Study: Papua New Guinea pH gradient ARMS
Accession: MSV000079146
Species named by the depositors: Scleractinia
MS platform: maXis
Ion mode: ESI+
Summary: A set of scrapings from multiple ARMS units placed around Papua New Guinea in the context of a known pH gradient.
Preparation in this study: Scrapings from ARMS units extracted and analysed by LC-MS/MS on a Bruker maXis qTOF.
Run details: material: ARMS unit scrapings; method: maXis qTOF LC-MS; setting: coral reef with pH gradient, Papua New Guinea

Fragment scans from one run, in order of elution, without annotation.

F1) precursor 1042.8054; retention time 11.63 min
134.9967   16;
158.9655   23;
226.9525   100;
227.9562   17;
294.9391   29;
362.9193   34;
430.9136   50;
431.9213   15;
437.1643   18;
498.9055   37;
566.8852   45;
567.8965   15;
634.8734   57;
636.8740   19;
702.8694   51;
704.8847   15;
770.8405   28;
839.8603   15

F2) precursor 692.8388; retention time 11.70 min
134.9956   19;
158.9588   28;
200.9417   58;
216.9268   21;
218.9116   49;
226.9412   100;
265.9471   35;
280.1456   24;
336.9150   27;
352.8825   29;
354.8748   18;
362.9079   34;
393.2821   17;
404.8867   23;
420.8766   32;
430.9347   20;
434.8725   17;
661.8315   17

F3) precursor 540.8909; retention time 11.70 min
129.9803   27;
130.9817   13;
134.9939   33;
158.9572   35;
173.0760   15;
174.9346   13;
197.9654   54;
200.9450   100;
201.9440   18;
201.9666   19;
202.9804   20;
226.9416   76;
233.0131   16;
242.9233   13;
270.9882   14;
413.2441   14;
539.1702   18;
539.2672   15

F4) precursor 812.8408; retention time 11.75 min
150.0940   31;
216.8715   16;
226.9013   100;
362.8470   48;
401.8521   28;
404.8269   33;
409.1296   16;
430.8167   45;
469.8246   45;
472.7934   41;
498.8009   18;
540.7692   81;
605.7702   25;
608.7338   30;
676.6968   15;
719.6764   22;
744.6799   15;
787.6624   15

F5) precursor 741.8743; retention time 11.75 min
107.9468   17;
129.9612   15;
200.9041   42;
226.9018   100;
265.9044   37;
294.8799   24;
336.8511   60;
362.8449   25;
378.8090   16;
378.8399   14;
379.8366   15;
401.8521   25;
404.8277   31;
430.8210   21;
447.8130   27;
472.7974   28;
566.7567   15;
641.7224   16

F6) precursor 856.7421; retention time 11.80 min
123.0766   23;
158.9406   64;
192.0363   20;
226.9147   100;
227.9130   19;
265.9183   18;
362.8710   44;
382.9691   20;
430.8400   61;
431.8294   20;
447.8285   42;
469.8533   30;
472.8084   19;
573.3871   25;
599.3979   29;
608.7828   21;
608.8172   20;
854.0272   33

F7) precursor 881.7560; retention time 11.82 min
106.9505   18;
158.9673   30;
200.9541   23;
217.1073   51;
226.9562   65;
226.9810   18;
228.9640   20;
336.9356   40;
362.9290   31;
404.9252   68;
430.9154   25;
470.9641   24;
472.9074   87;
558.8511   19;
573.5215   23;
702.8653   21;
787.8551   21;
881.7667   100

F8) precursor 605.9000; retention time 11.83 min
129.9894   15;
136.0018   15;
158.9652   52;
159.9699   15;
175.0368   14;
200.9551   100;
226.9524   40;
265.9630   19;
266.9701   12;
268.9763   15;
269.7929   12;
313.1554   12;
321.1297   14;
330.2522   14;
362.9316   12;
375.9539   13;
434.9257   16;
505.2951   12

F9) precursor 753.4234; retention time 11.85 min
129.9876   9;
226.9507   36;
242.9278   11;
309.9942   13;
362.9210   16;
391.9299   10;
431.9184   9;
469.9236   9;
556.8714   9;
685.4349   100;
686.4359   47;
686.5421   15;
688.4490   9;
709.3834   14;
710.3566   13;
710.4230   11;
711.3826   10;
712.4031   14

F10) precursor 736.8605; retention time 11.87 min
90.9803   10;
158.9645   10;
226.9480   100;
226.9798   12;
227.9533   19;
228.9573   10;
294.9308   20;
294.9781   9;
362.9233   28;
382.2987   9;
430.9106   82;
430.9852   11;
431.9229   10;
498.8964   9;
566.8872   9;
634.8696   13;
702.8378   12;
702.8799   10

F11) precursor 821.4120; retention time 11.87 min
184.0654   8;
226.9536   16;
362.9331   10;
363.9351   9;
401.9265   8;
411.1840   7;
430.9104   13;
434.9150   11;
502.8781   7;
599.0305   7;
634.8651   8;
674.8028   9;
685.4314   100;
686.4341   44;
687.4413   15;
688.4492   10;
759.5011   14;
760.5321   9

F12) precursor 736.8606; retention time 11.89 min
106.9503   17;
158.9670   20;
174.9357   16;
226.9513   100;
227.9508   33;
294.9371   15;
362.9190   37;
403.2466   15;
430.9104   74;
430.9604   14;
431.8992   16;
469.9310   17;
533.2033   25;
534.9142   14;
566.8779   42;
634.8733   21;
634.9040   36;
719.8535   16

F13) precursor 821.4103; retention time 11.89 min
129.9884   9;
158.9621   19;
161.0997   9;
200.9880   13;
226.9495   27;
255.9332   12;
362.9296   10;
379.1904   10;
401.9422   13;
431.9077   11;
498.8984   9;
540.8637   12;
566.8752   15;
638.5969   11;
685.4282   100;
686.4259   24;
687.4265   10;
819.6015   9

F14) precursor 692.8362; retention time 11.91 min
129.9845   11;
131.9158   12;
158.9634   16;
203.0568   11;
216.9215   18;
218.9228   14;
226.9518   100;
230.9311   12;
265.9645   11;
267.9708   13;
336.9211   11;
352.8994   26;
362.9224   10;
420.8824   12;
421.9030   15;
549.9249   11;
665.4321   11;
689.3720   11

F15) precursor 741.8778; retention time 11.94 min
128.9899   14;
135.0408   14;
159.0081   33;
201.0104   16;
227.0130   100;
266.0323   52;
267.0371   15;
295.0201   29;
334.0360   21;
337.0148   28;
363.0265   14;
367.0169   12;
402.0521   21;
405.0369   13;
423.3580   17;
431.0361   17;
482.0977   12;
603.1057   13

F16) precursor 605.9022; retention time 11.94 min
130.0241   15;
131.0233   14;
133.0270   15;
198.0339   26;
200.8076   13;
201.0051   100;
227.0126   60;
229.0166   19;
240.0302   16;
242.9861   25;
244.0165   17;
266.0369   41;
287.2081   13;
295.0155   18;
337.0198   33;
393.3967   15;
437.3012   13;
471.2856   17

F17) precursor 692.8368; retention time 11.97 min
130.0243   16;
159.0001   12;
201.0048   18;
216.9821   31;
227.0104   100;
266.0334   12;
269.0383   12;
277.2489   11;
284.9858   13;
295.0190   13;
352.9848   28;
353.9885   14;
363.0243   46;
405.0239   13;
431.0307   17;
499.0274   22;
541.0363   22;
559.6903   12

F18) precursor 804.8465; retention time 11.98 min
158.9631   21;
186.1889   16;
226.9517   100;
228.9550   18;
283.1101   21;
294.9350   43;
295.9402   17;
362.9286   73;
365.9599   23;
430.9125   27;
432.9139   19;
466.1413   18;
498.9029   36;
499.8939   16;
566.8834   24;
702.8510   40;
705.8524   22;
770.8372   19

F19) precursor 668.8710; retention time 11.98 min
155.0176   11;
158.9624   28;
226.9515   100;
294.9388   23;
295.0849   9;
342.2351   8;
362.9256   31;
363.9411   10;
394.9402   11;
419.1655   13;
430.9135   46;
462.8815   9;
466.1972   9;
498.9020   15;
566.8828   29;
602.2073   8;
622.8990   9;
634.8889   15

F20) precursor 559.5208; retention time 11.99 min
150.9756   22;
158.9635   42;
179.0647   17;
194.0753   19;
214.9882   21;
216.0429   16;
216.9250   17;
217.9220   20;
226.9549   100;
255.0603   18;
289.1393   18;
313.9369   18;
336.9284   19;
352.8907   22;
472.6564   18;
476.2848   17;
491.4532   15;
534.1176   18

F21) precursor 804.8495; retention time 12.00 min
158.9648   25;
226.9514   100;
228.1439   12;
265.9666   12;
294.9347   25;
362.9237   42;
430.9103   48;
438.1121   12;
489.1865   16;
498.9054   45;
535.3585   19;
566.8975   23;
567.9018   12;
583.8817   13;
602.5038   15;
603.5399   13;
634.8702   21;
702.8782   15

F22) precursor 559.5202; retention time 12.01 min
148.9318   5;
158.9724   5;
176.0373   5;
216.9128   4;
217.0838   4;
218.0878   5;
226.9532   12;
226.9851   4;
281.1328   4;
284.9901   5;
291.1885   4;
298.9192   4;
362.9377   5;
368.8918   4;
430.9269   4;
523.8356   4;
557.4500   5;
559.5167   100

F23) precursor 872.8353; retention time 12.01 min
158.9627   26;
226.9514   100;
242.9220   12;
294.9359   15;
352.9076   13;
362.9269   32;
379.9204   14;
430.9102   46;
498.8964   19;
499.8905   13;
566.8889   40;
600.8657   15;
693.8210   14;
702.8932   16;
728.8239   12;
735.9008   14;
770.8680   20;
866.8168   18

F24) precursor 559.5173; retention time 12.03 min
140.9584   5;
158.9698   8;
174.0807   6;
216.9233   8;
218.1170   4;
218.9218   6;
226.9498   17;
271.9915   5;
286.1130   4;
300.9025   5;
352.9072   4;
355.0302   6;
362.9331   6;
366.8950   5;
444.9867   5;
497.7005   6;
502.8775   4;
559.5181   100

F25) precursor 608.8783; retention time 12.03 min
158.9658   19;
200.9541   57;
226.9557   58;
227.9574   17;
242.9230   18;
265.9637   27;
270.9701   26;
270.9894   21;
294.9424   25;
305.1985   17;
336.9280   100;
338.9385   17;
362.9264   27;
404.9193   29;
406.9526   29;
430.9133   29;
460.9118   19;
583.8989   30

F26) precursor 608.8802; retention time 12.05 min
200.9521   37;
226.9522   63;
249.1836   12;
265.9633   12;
266.9666   16;
269.9830   13;
270.9727   14;
309.9835   13;
310.9268   15;
336.9294   100;
337.9240   15;
343.0616   13;
362.9270   23;
401.9496   13;
404.9189   18;
430.9152   13;
447.9073   12;
576.9283   13

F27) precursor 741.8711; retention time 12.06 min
91.9821   20;
129.9830   16;
158.9628   30;
200.9511   34;
226.9500   65;
242.9317   15;
265.9631   100;
336.9270   26;
362.9261   21;
401.9454   15;
404.9098   54;
418.8900   15;
431.9226   16;
498.8955   15;
515.9072   27;
573.1391   14;
574.9272   14;
685.4678   14

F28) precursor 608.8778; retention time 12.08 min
158.9653   39;
172.1087   16;
200.9497   42;
226.9526   100;
265.9612   33;
266.9696   22;
267.9688   15;
269.9991   18;
270.9756   23;
294.9449   18;
333.9429   19;
336.9233   57;
336.9987   15;
362.9264   23;
404.9169   64;
432.2362   15;
470.9501   15;
540.8830   45

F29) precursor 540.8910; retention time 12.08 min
107.9664   15;
129.9860   26;
134.9972   14;
158.9655   26;
189.0325   15;
200.9530   100;
205.0848   14;
209.0828   14;
226.9566   27;
243.9428   13;
258.9181   13;
268.9732   14;
270.9745   17;
282.2743   12;
295.1096   14;
336.9211   13;
362.9328   14;
364.2648   16

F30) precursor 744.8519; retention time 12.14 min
226.9517   100;
227.9538   28;
265.9580   35;
336.9211   43;
352.8839   27;
362.9193   43;
378.9150   32;
401.9427   31;
404.9165   61;
430.9149   26;
469.9129   56;
469.9225   26;
472.9034   57;
474.9433   36;
486.9117   26;
540.8862   49;
566.8822   31;
608.8823   68

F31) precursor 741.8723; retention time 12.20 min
97.0979   12;
158.9602   16;
200.9515   18;
226.9502   100;
242.9162   13;
265.9618   50;
267.9720   15;
268.9401   15;
336.9254   33;
362.9246   20;
403.3183   14;
446.9062   15;
447.9161   12;
469.9182   14;
472.8983   32;
511.9317   15;
634.8933   13;
707.9492   14

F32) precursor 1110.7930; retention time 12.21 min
158.9582   22;
226.9538   100;
227.9651   18;
265.9641   17;
362.9281   30;
430.9224   30;
435.2521   18;
498.9040   42;
566.8954   55;
634.8905   34;
702.8624   51;
703.8754   35;
770.8599   66;
838.8582   34;
906.8267   20;
974.8134   26;
1014.7521   20;
1093.2875   21

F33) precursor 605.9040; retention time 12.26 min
129.9863   25;
130.9853   14;
158.9637   35;
191.0323   14;
200.9542   65;
225.0543   14;
226.9520   49;
227.9596   13;
242.9209   15;
265.9630   100;
266.9808   13;
270.9774   16;
335.0575   12;
336.9298   14;
341.0218   12;
379.9226   14;
447.3730   12;
602.4867   19

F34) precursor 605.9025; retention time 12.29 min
129.9815   17;
158.9621   35;
197.9759   28;
198.9544   17;
200.9529   81;
201.9524   17;
226.9501   72;
235.1359   17;
242.9177   16;
243.9427   27;
265.9645   100;
266.9555   17;
267.0628   18;
274.2758   16;
351.2134   17;
362.9264   19;
367.8921   20;
373.2672   19

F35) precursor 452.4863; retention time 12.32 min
98.0947   11;
149.1279   8;
199.0953   10;
200.1948   12;
200.9504   14;
226.9505   11;
228.2301   11;
230.0919   16;
241.2704   9;
249.9155   9;
256.2539   12;
296.1015   9;
299.3121   13;
315.1902   8;
352.9621   9;
385.2321   9;
438.1809   7;
452.4815   100

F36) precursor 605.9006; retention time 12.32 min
106.9450   17;
124.0458   16;
129.9847   18;
130.0145   18;
158.9623   30;
197.9771   27;
200.9498   59;
226.9500   80;
227.0500   16;
243.9393   20;
265.9607   100;
268.9500   19;
302.2148   19;
337.9378   17;
362.1631   19;
401.9352   17;
430.9002   17;
476.3158   19

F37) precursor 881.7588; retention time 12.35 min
159.9760   15;
200.9484   14;
201.9510   13;
226.9554   32;
243.9279   14;
265.9693   21;
336.9366   16;
362.9288   17;
404.9160   14;
430.9132   17;
469.9216   19;
472.9034   21;
489.8644   13;
498.8982   23;
540.8907   19;
608.8745   17;
702.8755   14;
881.7607   100

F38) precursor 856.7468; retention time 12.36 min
226.9519   74;
265.9659   28;
294.9435   19;
362.9273   83;
375.0135   20;
430.9144   28;
446.8878   26;
462.9010   20;
472.9099   30;
481.6577   21;
498.9042   31;
514.8902   30;
516.9392   19;
584.9158   21;
635.9187   19;
669.1798   21;
704.8676   20;
856.7515   100

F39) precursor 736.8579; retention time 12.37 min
158.9649   9;
174.9379   8;
226.9527   100;
243.9403   9;
294.9467   9;
361.1880   9;
362.9288   43;
394.8750   10;
408.8821   10;
430.9130   45;
431.9172   9;
437.2500   10;
498.9001   29;
566.8942   23;
568.8911   8;
634.8741   12;
702.8539   16;
702.8863   15

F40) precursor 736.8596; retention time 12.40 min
158.9645   21;
226.9532   100;
228.9531   9;
294.9418   13;
362.9286   39;
363.9330   9;
375.9389   9;
382.2978   11;
430.9136   41;
434.8810   9;
465.2159   12;
498.9096   34;
499.9133   10;
502.8999   10;
566.1384   10;
566.8857   19;
669.6326   10;
702.8568   28

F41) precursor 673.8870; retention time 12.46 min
137.1145   15;
158.9641   51;
197.9726   17;
200.9527   66;
226.9512   56;
232.8966   14;
242.9248   13;
265.9618   100;
266.9717   22;
311.2114   14;
336.9268   55;
362.9175   27;
364.9267   14;
401.8657   19;
445.0286   17;
467.9369   14;
506.8348   19;
542.8622   14

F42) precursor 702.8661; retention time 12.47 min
158.9641   13;
226.9521   100;
227.9584   2;
294.9419   14;
362.9266   25;
430.9135   12;
498.8905   3;
566.8871   2

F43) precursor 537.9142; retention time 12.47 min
129.9859   60;
131.9943   12;
158.9623   32;
197.9778   14;
200.9523   100;
217.9465   16;
226.9478   24;
243.9401   12;
265.9593   20;
266.9571   11;
281.3060   11;
312.0123   11;
330.9980   11;
336.9152   15;
381.7841   13;
417.2991   16;
494.1370   11;
535.3025   11

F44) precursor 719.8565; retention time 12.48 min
158.9653   14;
226.9520   100;
242.9260   40;
243.9384   25;
261.1136   16;
265.9596   15;
298.7039   13;
309.9928   17;
310.9292   14;
319.1964   15;
324.9323   14;
362.9242   36;
378.9020   15;
412.1358   16;
430.9142   22;
469.9236   13;
600.8774   13;
634.8796   14

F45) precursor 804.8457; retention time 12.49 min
158.9641   24;
226.8558   10;
226.9513   100;
227.9572   10;
336.9261   10;
362.9298   19;
430.9134   32;
463.8773   10;
469.9098   9;
498.9059   23;
507.9508   9;
530.9279   9;
531.2305   8;
566.8907   12;
568.8973   11;
634.8783   14;
702.8589   28;
770.8392   9

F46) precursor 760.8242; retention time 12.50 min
158.9617   33;
200.9545   22;
226.9527   100;
265.9691   25;
270.9781   18;
336.9265   29;
345.2326   17;
352.8993   19;
362.9213   63;
366.8947   19;
411.1101   17;
420.8880   48;
422.8956   21;
430.9147   21;
490.2206   17;
502.8816   27;
608.8784   17;
757.6183   25

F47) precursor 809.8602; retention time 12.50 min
150.1309   39;
151.1254   19;
158.9650   30;
200.9548   19;
226.9511   100;
243.9369   20;
265.9639   52;
294.9357   27;
336.9272   47;
362.9287   51;
404.9152   32;
430.9156   67;
445.2216   18;
447.9101   28;
498.8948   34;
540.8867   18;
713.9044   24;
807.5029   29

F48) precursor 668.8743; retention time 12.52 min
158.9662   38;
197.1154   12;
200.9479   10;
226.9516   100;
259.9250   11;
270.9814   10;
294.9382   14;
295.9447   10;
362.9242   52;
364.9379   17;
430.9139   41;
465.1897   11;
498.9037   42;
533.0071   11;
566.8849   18;
634.8826   14;
634.9496   10;
637.8564   11

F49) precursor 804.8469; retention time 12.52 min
90.9752   16;
158.9641   21;
216.9222   13;
226.9505   100;
255.9815   14;
362.9257   54;
430.9167   30;
498.9071   18;
499.9224   13;
531.8636   13;
566.8709   25;
566.9005   45;
631.4840   14;
634.8752   36;
692.8607   14;
694.8004   14;
702.8748   22;
770.8558   27

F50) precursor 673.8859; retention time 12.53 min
129.9808   17;
158.9641   16;
200.9517   61;
216.9867   17;
226.9532   100;
229.0793   17;
235.1311   19;
242.9279   17;
265.9664   62;
267.9529   18;
311.9278   16;
336.9273   59;
352.9086   21;
388.2310   16;
430.9138   43;
504.8427   18;
531.4690   19;
671.5955   16

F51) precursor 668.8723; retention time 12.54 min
158.9627   11;
226.9510   100;
227.9571   10;
234.0337   6;
243.9462   6;
265.9663   8;
294.9350   7;
327.9237   6;
362.9273   26;
364.9492   7;
378.9039   8;
384.0777   6;
397.4571   7;
430.9143   47;
466.9082   7;
498.8930   17;
566.8878   16;
634.8758   7

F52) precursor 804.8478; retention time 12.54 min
135.0528   16;
158.9722   15;
189.0929   17;
226.9515   100;
227.9511   15;
362.9241   51;
430.9156   59;
431.9076   15;
506.9509   16;
531.8589   17;
566.9013   24;
567.9054   17;
599.8578   15;
634.8782   35;
702.7493   15;
702.8773   47;
760.8500   15;
770.8503   24

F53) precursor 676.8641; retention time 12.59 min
132.9954   21;
158.9657   17;
200.9548   20;
226.9513   47;
265.9617   62;
269.9765   18;
336.9287   100;
381.3135   17;
401.9354   33;
402.9393   19;
404.9172   69;
430.9087   40;
432.8948   18;
472.8992   24;
473.9007   18;
650.8729   22;
651.8622   20;
675.2261   17

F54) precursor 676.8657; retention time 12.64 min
116.0643   13;
158.9630   17;
226.9512   100;
232.8967   13;
265.9572   24;
268.9347   11;
270.9734   12;
336.9284   37;
337.9354   17;
338.9130   11;
362.9242   21;
402.7521   12;
404.9152   22;
430.9123   14;
446.8875   18;
472.9036   18;
537.9141   12;
566.8717   16

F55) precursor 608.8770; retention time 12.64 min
158.9632   20;
172.1117   15;
175.0010   15;
200.9527   100;
226.8860   15;
226.9541   56;
265.9652   51;
270.9718   21;
271.0079   18;
336.9269   56;
338.9199   16;
365.1893   14;
404.9125   18;
409.0793   14;
446.8780   16;
447.8969   18;
469.9282   16;
472.9062   20

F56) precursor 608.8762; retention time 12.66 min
129.9855   18;
158.8404   9;
158.9635   28;
197.9721   23;
200.9539   100;
226.9520   14;
227.9620   9;
242.9209   11;
243.9394   11;
265.9624   36;
294.9437   10;
312.9297   13;
336.9310   14;
337.9174   10;
362.9299   11;
379.9242   12;
447.9195   9;
576.4134   10

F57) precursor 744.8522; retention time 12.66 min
158.9640   28;
158.9884   19;
173.0766   15;
200.9501   24;
226.9521   100;
336.9289   14;
362.9260   36;
378.8969   14;
401.9298   19;
404.9169   22;
430.9101   25;
469.9252   47;
472.9075   44;
537.9309   16;
540.8861   22;
566.8953   15;
584.8968   20;
608.8710   16

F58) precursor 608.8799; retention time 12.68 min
106.9583   19;
130.0093   20;
158.9795   26;
197.9919   19;
200.9735   100;
201.9704   18;
226.9755   30;
227.9806   20;
250.1855   23;
265.9885   33;
267.9934   20;
268.9816   20;
293.0276   19;
294.9693   21;
336.9587   40;
362.9652   19;
449.9706   19;
607.3374   18

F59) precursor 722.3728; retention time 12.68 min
134.0324   19;
158.9785   31;
200.9714   20;
226.9748   100;
242.9546   22;
265.9869   33;
272.1637   20;
294.9598   20;
362.9698   56;
401.9825   30;
430.9603   23;
456.9806   21;
522.0359   22;
584.9317   19;
605.9613   23;
608.9423   30;
692.9109   19;
719.5350   20

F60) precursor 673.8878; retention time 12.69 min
129.9984   16;
158.9804   53;
174.9548   18;
198.0001   16;
200.9729   67;
226.9728   100;
227.0619   17;
242.9516   26;
265.9875   78;
266.9909   15;
294.9693   20;
301.2094   16;
362.9655   26;
401.9783   29;
439.0191   18;
447.9691   16;
540.9600   17;
604.6329   17
